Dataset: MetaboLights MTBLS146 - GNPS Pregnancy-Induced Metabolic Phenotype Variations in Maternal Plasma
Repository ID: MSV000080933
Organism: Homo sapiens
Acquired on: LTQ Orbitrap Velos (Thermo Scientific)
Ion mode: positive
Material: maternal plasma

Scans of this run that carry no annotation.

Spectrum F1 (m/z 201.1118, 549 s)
111.0924: 0.286 | 129.0762: 0.913 | 147.1087: 0.065 | 155.0990: 0.050
169.0281: 0.076 | 173.1258: 0.043 | 183.1047: 1.000

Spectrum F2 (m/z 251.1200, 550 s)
191.0058: 0.050 | 205.0015: 0.090 | 207.0648: 0.042 | 218.9973: 0.202
223.0230: 1.000 | 233.1643: 0.148

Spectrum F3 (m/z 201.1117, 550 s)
111.0745: 0.264 | 129.0651: 0.876 | 147.0511: 0.068 | 155.0106: 0.067
169.0201: 0.069 | 173.0622: 0.067 | 183.1045: 1.000

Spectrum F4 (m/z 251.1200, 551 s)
190.9687: 0.052 | 205.0740: 0.117 | 207.0480: 0.052 | 218.9924: 0.198
222.9718: 1.000 | 233.1316: 0.147

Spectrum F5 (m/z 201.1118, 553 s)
111.0742: 0.264 | 129.0891: 0.849 | 147.0485: 0.058 | 155.0168: 0.051
169.0606: 0.073 | 173.1161: 0.048 | 183.0999: 1.000

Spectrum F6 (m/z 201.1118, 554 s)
111.0494: 0.265 | 129.0540: 0.836 | 147.0588: 0.057 | 155.0798: 0.059
157.0581: 0.041 | 169.0353: 0.071 | 173.1222: 0.044 | 183.0617: 1.000

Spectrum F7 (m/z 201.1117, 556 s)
111.1074: 0.254 | 129.0907: 0.842 | 147.0515: 0.071 | 169.1478: 0.049
170.9800: 0.048 | 173.1328: 0.044 | 183.1416: 1.000

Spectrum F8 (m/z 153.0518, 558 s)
93.1081: 0.117 | 97.1086: 0.055 | 107.0982: 0.133 | 109.0856: 0.075
111.1107: 0.166 | 121.0647: 1.000 | 125.0711: 0.440 | 135.0788: 0.706
136.1186: 0.066 | 139.0570: 0.085

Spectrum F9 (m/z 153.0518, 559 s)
93.1219: 0.104 | 109.1113: 0.068 | 111.1213: 0.166 | 121.0767: 1.000
125.1470: 0.462 | 135.0971: 0.841 | 136.1361: 0.047 | 139.1265: 0.065

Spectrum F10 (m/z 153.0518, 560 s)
83.1089: 0.053 | 93.1004: 0.101 | 121.0621: 1.000 | 123.1199: 0.044
125.0812: 0.463 | 135.0440: 0.798 | 136.0658: 0.092 | 138.9634: 0.070

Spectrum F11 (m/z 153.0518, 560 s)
81.0883: 0.045 | 83.1178: 0.041 | 93.0774: 0.126 | 111.1017: 0.137
121.0370: 1.000 | 123.0675: 0.040 | 125.0873: 0.398 | 135.0586: 0.788
136.1070: 0.079 | 139.0413: 0.094

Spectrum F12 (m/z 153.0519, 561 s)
95.1008: 0.074 | 107.0917: 0.164 | 109.1450: 0.064 | 111.1400: 0.152
121.0626: 1.000 | 125.1124: 0.414 | 135.1058: 0.745 | 136.1642: 0.067
139.0502: 0.083
